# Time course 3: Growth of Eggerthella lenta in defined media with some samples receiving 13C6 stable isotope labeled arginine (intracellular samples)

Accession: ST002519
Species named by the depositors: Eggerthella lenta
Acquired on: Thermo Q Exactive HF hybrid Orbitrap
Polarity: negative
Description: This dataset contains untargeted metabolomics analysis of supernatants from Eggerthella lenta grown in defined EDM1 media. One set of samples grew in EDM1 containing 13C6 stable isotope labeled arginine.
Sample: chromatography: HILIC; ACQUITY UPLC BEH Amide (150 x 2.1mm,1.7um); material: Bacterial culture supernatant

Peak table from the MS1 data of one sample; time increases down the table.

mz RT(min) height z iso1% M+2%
91.0038 1.50 2.8e6 - - -
160.8421 1.50 1.4e5 - - -
299.9193 1.50 9.5e4 - - -
68.9958 1.52 1.9e5 - - -
91.0038 1.53 2.5e6 - - -
173.0820 1.56 1.8e5 1 7 -
186.1137 1.62 1.1e6 1 10 -
82.9542 1.63 2.4e5 - - -
84.9513 1.64 8.5e4 - - -
61.9883 1.65 1.7e6 - - -
102.9489 1.68 3.5e5 - - -
115.9208 1.68 2.8e5 - - -
187.8612 1.71 1.1e6 - - -
165.0194 1.71 5.4e5 1 8 -
121.0295 1.71 1.4e5 1 8 -
162.8392 1.71 1.3e5 - - -
159.0663 1.71 9.6e4 - - -
141.8681 1.74 1.0e5 - - -
172.0980 1.76 2.2e5 - - -
191.8552 1.76 1.1e5 - - -
91.0038 1.78 2.7e6 - - -
61.9883 1.78 1.8e6 - - -
117.0194 1.78 6.7e5 - - -
128.0354 1.78 6.0e5 - - -
116.0354 1.78 4.9e5 - - -
137.0357 1.78 4.3e5 1 7 -
197.8899 1.78 1.8e5 - - -
386.8416 1.78 9.2e4 - - -
132.8679 1.81 1.6e6 - - -
61.9883 1.81 1.6e6 - - -
110.9336 1.84 9.5e4 - - -
91.0037 1.86 2.4e6 - - -
186.9059 1.86 1.5e6 - - -
159.8869 1.86 1.2e6 - - -
108.9356 1.86 1.0e6 - - -
161.8846 1.86 7.6e5 - - -
188.9041 1.86 6.8e5 - - -
259.7831 1.86 5.6e5 - - -
110.9339 1.86 4.6e5 - - -
100.9050 1.86 4.4e5 - - -
257.7855 1.86 3.7e5 - - -
210.8842 1.86 3.1e5 - - -
261.7807 1.86 3.0e5 - - -
237.9031 1.86 2.8e5 - - -
286.8024 1.86 2.7e5 - - -
100.9039 1.86 2.7e5 - - -
198.8031 1.86 2.5e5 - - -
284.8044 1.86 2.5e5 - - -
125.9258 1.86 2.3e5 - - -
212.8819 1.86 2.1e5 - - -
142.8967 1.86 2.1e5 - - -
196.8054 1.86 2.1e5 - - -
102.9021 1.86 1.9e5 - - -
64.9458 1.86 1.9e5 - - -
163.8821 1.86 1.7e5 - - -
200.8008 1.86 1.4e5 - - -
152.9255 1.86 1.3e5 - - -
127.9240 1.86 1.2e5 - - -
310.7804 1.86 1.2e5 - - -
144.8944 1.86 1.1e5 - - -
242.7929 1.86 1.1e5 - - -
288.8002 1.86 1.0e5 - - -
189.8375 1.86 1.0e5 - - -
528.4575 1.86 9.8e4 - - -
187.8396 1.86 9.6e4 - - -
223.7984 1.86 9.2e4 - - -
240.7954 1.86 9.1e4 - - -
66.9440 1.86 9.0e4 - - -
232.7640 1.87 2.0e6 - - -
98.9069 1.87 1.5e6 - - -
234.7616 1.87 1.5e6 - - -
230.7664 1.87 1.2e6 - - -
236.7591 1.87 4.8e5 - - -
102.9488 1.87 3.1e5 - - -
330.6628 1.87 1.6e5 - - -
332.6603 1.87 1.5e5 - - -
138.8601 1.87 1.4e5 - - -
530.4553 1.87 1.2e5 - - -
238.7566 1.87 9.3e4 - - -
334.6579 1.87 8.8e4 - - -
117.0194 1.88 6.4e5 - - -
134.8654 1.91 3.8e6 - - -
132.8679 1.91 3.5e6 - - -
136.8629 1.91 1.2e6 - - -
61.9883 1.94 1.4e6 - - -
98.9069 1.97 4.2e5 - - -
61.9883 2.02 1.7e6 - - -
130.0510 2.04 1.1e5 - - -
117.0194 2.06 6.7e5 - - -
145.0507 2.06 2.6e5 1 9 -
248.9220 2.06 2.3e5 - - -
100.9337 2.06 1.7e5 - - -
195.9061 2.07 5.8e5 - - -
224.9089 2.07 4.6e5 - - -
292.8965 2.07 1.2e5 - - -
221.8747 2.07 9.4e4 - - -
213.9168 2.09 1.0e5 - - -
241.8992 2.11 6.3e6 1 2 20
61.9883 2.11 2.6e6 - - -
245.8949 2.11 4.8e5 - - -
239.9038 2.11 4.2e5 - - -
240.9023 2.11 2.1e5 - - -
103.9201 2.11 1.0e5 - - -
61.9883 2.13 2.4e6 - - -
108.9356 2.13 1.4e5 - - -
91.0038 2.16 2.7e6 - - -
116.0354 2.18 4.8e5 - - -
138.8602 2.20 1.2e5 - - -
134.8654 2.28 2.6e6 - - -
116.9286 2.28 3.0e5 - - -
128.0356 2.33 4.0e5 - - -
134.8654 2.48 2.1e6 - - -
116.9286 2.48 3.1e5 - - -
91.0038 2.50 2.7e6 - - -
61.9883 2.50 1.6e6 - - -
91.0037 2.56 2.7e6 - - -
134.8654 2.56 2.1e6 - - -
117.0194 2.56 6.3e5 - - -
116.0354 2.56 4.4e5 - - -
116.9286 2.56 3.2e5 - - -
98.9069 2.56 1.5e5 - - -
108.9356 2.56 8.6e4 - - -
61.9883 2.57 1.6e6 - - -
91.0038 2.60 2.9e6 - - -
132.8679 2.66 1.6e6 - - -
91.0038 2.67 2.8e6 - - -
131.0350 2.67 1.3e5 - - -
117.0195 2.72 4.2e5 - - -
61.9883 2.77 1.7e6 - - -
89.0053 2.77 2.5e5 - - -
61.9884 2.80 1.6e6 - - -
105.0173 2.81 1.9e5 - - -
133.0122 2.81 1.3e5 - - -
89.0055 2.82 2.1e5 - - -
204.0177 2.82 1.0e5 - - -
61.9883 2.83 1.8e6 - - -
116.0354 2.83 4.1e5 - - -
135.0107 2.83 2.9e5 - - -
68.9958 2.83 1.8e5 - - -
205.0141 2.83 1.4e5 - - -
104.0209 2.83 9.5e4 - - -
91.0038 2.84 2.6e6 - - -
91.0037 2.95 2.7e6 - - -
130.0510 2.95 1.0e5 - - -
132.8680 2.99 1.3e6 - - -
116.0354 3.00 4.0e5 - - -
61.9882 3.02 1.1e6 - - -
68.9958 3.05 1.8e5 - - -
116.0354 3.07 3.6e5 - - -
61.9883 3.09 1.7e6 - - -
91.0038 3.10 2.3e6 - - -
91.0038 3.15 2.7e6 - - -
61.9883 3.15 1.6e6 - - -
116.0354 3.15 4.0e5 - - -
61.9883 3.25 1.7e6 - - -
117.0194 3.29 5.7e5 - - -
68.9958 3.29 1.9e5 - - -
61.9883 3.30 1.6e6 - - -
61.9883 3.35 1.4e6 - - -
61.9883 3.38 1.5e6 - - -
181.0719 3.38 4.3e5 1 6 -
61.9883 3.42 1.6e6 - - -
116.0354 3.44 4.2e5 - - -
115.9208 3.44 3.7e5 - - -
61.9883 3.51 1.4e6 - - -
91.0038 3.52 2.7e6 - - -
100.9337 3.53 1.7e5 - - -
115.9208 3.65 3.5e5 - - -
91.0038 3.66 2.9e6 - - -
61.9883 3.67 1.7e6 - - -
116.0354 3.67 3.9e5 - - -
105.9895 3.67 2.5e5 - - -
68.9958 3.67 2.0e5 - - -
100.9337 3.67 1.8e5 - - -
91.0038 3.72 2.1e6 - - -
91.0038 3.75 2.7e6 - - -
116.0354 3.76 3.8e5 - - -
117.0194 3.77 1.4e6 1 4 1
89.0245 3.77 1.6e5 - - -
115.9208 3.80 3.5e5 - - -
89.0245 3.84 1.9e5 - - -
61.9883 3.85 1.5e6 - - -
116.0354 3.85 4.0e5 - - -
105.9895 3.85 2.4e5 - - -
100.9337 3.85 2.0e5 - - -
257.8194 3.85 1.9e5 - - -
255.8224 3.85 1.8e5 - - -
130.0510 3.85 1.0e5 - - -
68.9958 3.91 2.1e5 - - -
132.8679 3.96 1.1e6 - - -
68.9958 3.96 2.9e5 - - -
105.9895 3.96 2.6e5 - - -
89.0245 3.96 2.2e5 1 4 22
61.9883 3.98 1.4e6 - - -
61.9883 3.99 1.2e6 - - -
112.9857 4.03 2.2e6 - - -
68.9958 4.03 2.6e5 - - -
115.9208 4.09 2.8e5 - - -
61.9883 4.13 1.5e6 - - -
91.0038 4.20 2.9e6 - - -
116.0354 4.20 4.3e5 - - -
61.9883 4.26 1.7e6 - - -
235.9263 4.26 6.6e5 1 5 -
89.0245 4.31 1.6e5 - - -
61.9883 4.36 1.7e6 - - -
134.8654 4.36 1.6e6 - - -
132.8679 4.36 1.6e6 - - -
91.0038 4.41 3.0e6 - - -
68.9958 4.41 1.8e5 - - -
130.0510 4.44 9.7e4 - - -
245.8950 4.45 2.1e5 - - -
186.8978 4.45 8.9e4 - - -
134.8654 4.46 1.7e6 - - -
116.0354 4.46 4.2e5 - - -
91.0038 4.47 2.7e6 - - -
61.9883 4.54 1.7e6 - - -
134.8654 4.55 1.8e6 - - -
91.0038 4.56 2.9e6 - - -
61.9883 4.56 1.9e6 - - -
241.8992 4.56 1.8e6 1 2 30
105.9895 4.56 2.6e5 - - -
116.9286 4.56 2.1e5 - - -
117.0195 4.61 4.8e5 - - -
240.9023 4.62 1.2e5 - - -
115.9208 4.67 1.1e5 - - -
116.9286 4.69 2.0e5 - - -
116.0354 4.70 3.8e5 - - -
134.8654 4.71 1.9e6 - - -
195.9061 4.71 1.6e5 - - -
212.8850 4.71 1.5e5 - - -
145.9418 4.71 1.0e5 - - -
91.0038 4.72 2.8e6 - - -
214.8802 4.72 2.4e6 - - -
61.9883 4.72 1.8e6 - - -
216.8771 4.72 7.4e5 - - -
224.9090 4.72 3.4e5 - - -
102.9489 4.72 2.7e5 - - -
116.9286 4.72 2.3e5 - - -
168.8871 4.72 2.2e5 - - -
130.0510 4.72 1.2e5 - - -
226.9093 4.72 9.0e4 - - -
61.9883 4.74 1.8e6 - - -
61.9883 4.77 1.8e6 - - -
134.8654 4.81 2.0e6 - - -
234.7616 4.82 9.6e4 - - -
336.8591 4.86 1.5e5 - - -
89.0245 4.86 1.3e5 - - -
61.9883 4.89 1.8e6 - - -
116.9286 4.89 2.1e5 - - -
134.8654 4.95 2.2e6 - - -
91.0038 4.96 3.1e6 - - -
98.9069 4.96 1.4e5 - - -
199.8869 4.97 8.4e4 - - -
91.0038 4.98 2.8e6 - - -
197.8899 5.02 2.7e5 - - -
116.9286 5.03 2.0e5 - - -
98.9069 5.03 1.3e5 - - -
91.0038 5.10 2.7e6 - - -
116.0354 5.14 5.7e5 - - -
130.0510 5.14 1.4e5 - - -
61.9883 5.15 1.7e6 - - -
117.0194 5.15 7.4e5 - - -
116.0354 5.18 4.9e5 - - -
91.0038 5.21 2.8e6 - - -
130.0510 5.24 1.4e5 - - -
98.9069 5.25 1.3e5 - - -
130.0510 5.30 1.4e5 - - -
130.0510 5.37 1.5e5 - - -
116.0354 5.41 6.4e5 - - -
118.0510 5.41 1.7e5 - - -
130.0510 5.41 1.5e5 - - -
61.9883 5.46 1.8e6 - - -
130.0510 5.50 1.6e5 - - -
61.9883 5.51 1.7e6 - - -
138.8602 5.51 1.1e5 - - -
91.0038 5.55 2.8e6 - - -
116.0354 5.56 6.4e5 - - -
160.8421 5.56 6.3e5 - - -
111.0201 5.56 1.5e5 - - -
102.0197 5.56 1.2e5 - - -
91.0038 5.58 3.0e6 - - -
116.9286 5.61 1.8e5 - - -
118.0510 5.61 1.5e5 - - -
61.9883 5.62 1.8e6 - - -
61.9883 5.64 1.7e6 - - -
116.0718 5.64 1.2e5 - - -
116.9286 5.70 1.4e5 - - -
130.0510 5.70 1.4e5 - - -
118.0510 5.71 1.3e5 - - -
91.0038 5.74 2.8e6 - - -
130.0510 5.76 1.3e5 - - -
116.0354 5.77 5.2e5 - - -
61.9883 5.78 1.7e6 - - -
138.8602 5.78 1.2e5 - - -
116.9286 5.79 1.6e5 - - -
111.0201 5.89 1.4e5 - - -
61.9883 5.97 1.8e6 - - -
116.9286 5.97 1.6e5 - - -
61.9883 5.99 1.6e6 - - -
160.8422 5.99 1.0e6 - - -
116.0717 6.00 1.0e5 1 9 -
116.0354 6.03 5.9e5 - - -
118.0510 6.03 1.7e5 - - -
116.9286 6.03 1.7e5 - - -
130.0510 6.03 1.5e5 - - -
61.9883 6.07 1.9e6 - - -
116.0717 6.08 1.1e5 - - -
160.8422 6.12 1.3e6 - - -
130.0510 6.13 1.2e5 - - -
61.9883 6.15 1.7e6 - - -
130.0874 6.15 2.6e5 - - -
118.0510 6.18 1.8e5 - - -
130.0510 6.18 1.2e5 - - -
116.0718 6.18 1.1e5 - - -
165.0226 6.18 8.8e4 - - -
112.9857 6.19 1.0e6 - - -
146.9660 6.19 9.8e5 - - -
258.9161 6.19 1.0e5 - - -
116.0354 6.21 6.0e5 - - -
386.8416 6.21 1.3e5 - - -
91.0038 6.23 3.0e6 - - -
61.9883 6.23 2.0e6 - - -
129.9758 6.23 8.8e4 - - -
130.0510 6.29 1.1e5 - - -
91.0038 6.31 3.1e6 - - -
111.0200 6.31 1.4e5 - - -
130.0510 6.32 1.4e5 - - -
116.0354 6.35 5.5e5 - - -
61.9883 6.41 1.7e6 - - -
136.9098 6.44 1.0e5 - - -
116.0354 6.45 6.1e5 - - -
61.9883 6.53 1.7e6 - - -
136.8630 6.53 9.4e5 - - -
138.8602 6.53 1.4e5 - - -
134.8654 6.54 3.1e6 - - -
132.8680 6.54 2.9e6 - - -
91.0038 6.54 2.9e6 - - -
112.9857 6.54 8.6e5 - - -
180.8998 6.54 2.4e5 - - -
172.8679 6.54 1.7e5 - - -
187.8612 6.58 3.3e6 1 2 61
116.0354 6.58 6.7e5 - - -
191.8552 6.58 3.3e5 1 4 -
141.8681 6.58 2.9e5 - - -
185.8658 6.59 2.2e5 - - -
143.8652 6.59 1.9e5 - - -
100.9336 6.59 1.1e5 - - -
160.8422 6.62 3.6e6 - - -
162.8392 6.62 3.4e6 1 2 33
170.8709 6.62 2.9e5 - - -
158.8468 6.62 2.2e5 - - -
126.8810 6.62 1.8e5 - - -
166.8332 6.62 9.1e4 - - -
161.8426 6.62 8.9e4 - - -
255.8225 6.63 3.2e6 - - -
257.8195 6.63 3.0e6 - - -
259.8164 6.63 1.1e6 - - -
197.8081 6.63 8.0e5 - - -
315.8336 6.63 7.0e5 1 12 76
195.8110 6.63 6.3e5 - - -
265.8512 6.63 4.9e5 - - -
219.8455 6.63 4.3e5 - - -
199.8051 6.63 3.4e5 - - -
267.8482 6.63 3.4e5 - - -
297.8693 6.63 3.1e5 - - -
299.8663 6.63 3.0e5 - - -
261.8926 6.63 2.9e5 - - -
221.8426 6.63 2.7e5 - - -
263.8897 6.63 2.1e5 - - -
134.8946 6.63 2.0e5 - - -
256.8221 6.63 2.0e5 - - -
258.8191 6.63 2.0e5 - - -
205.8398 6.63 1.9e5 - - -
207.8369 6.63 1.8e5 - - -
253.8270 6.63 1.7e5 - - -
319.8273 6.63 1.4e5 1 9 -
357.8808 6.63 1.3e5 - - -
215.8687 6.63 1.2e5 - - -
128.8781 6.63 1.2e5 - - -
261.8134 6.63 1.1e5 - - -
321.9039 6.63 1.1e5 1 14 39
301.8633 6.63 8.5e4 - - -
169.8342 6.64 8.4e5 - - -
167.8368 6.64 6.3e5 - - -
171.8316 6.64 3.8e5 - - -
173.8289 6.64 8.9e4 - - -
325.8625 6.65 1.5e5 - - -
359.8776 6.65 9.9e4 1 14 23
231.9318 6.66 1.0e6 - - -
187.9419 6.66 1.9e5 - - -
101.9338 6.66 1.7e5 - - -
196.8533 6.66 9.8e4 - - -
232.9315 6.66 9.2e4 1 17 -
194.8558 6.68 9.7e4 - - -
116.9210 6.69 4.8e5 - - -
113.9263 6.73 4.2e5 - - -
91.0038 6.74 2.6e6 - - -
112.9857 6.74 5.7e5 - - -
163.8975 6.74 4.3e5 - - -
98.9392 6.74 2.8e5 - - -
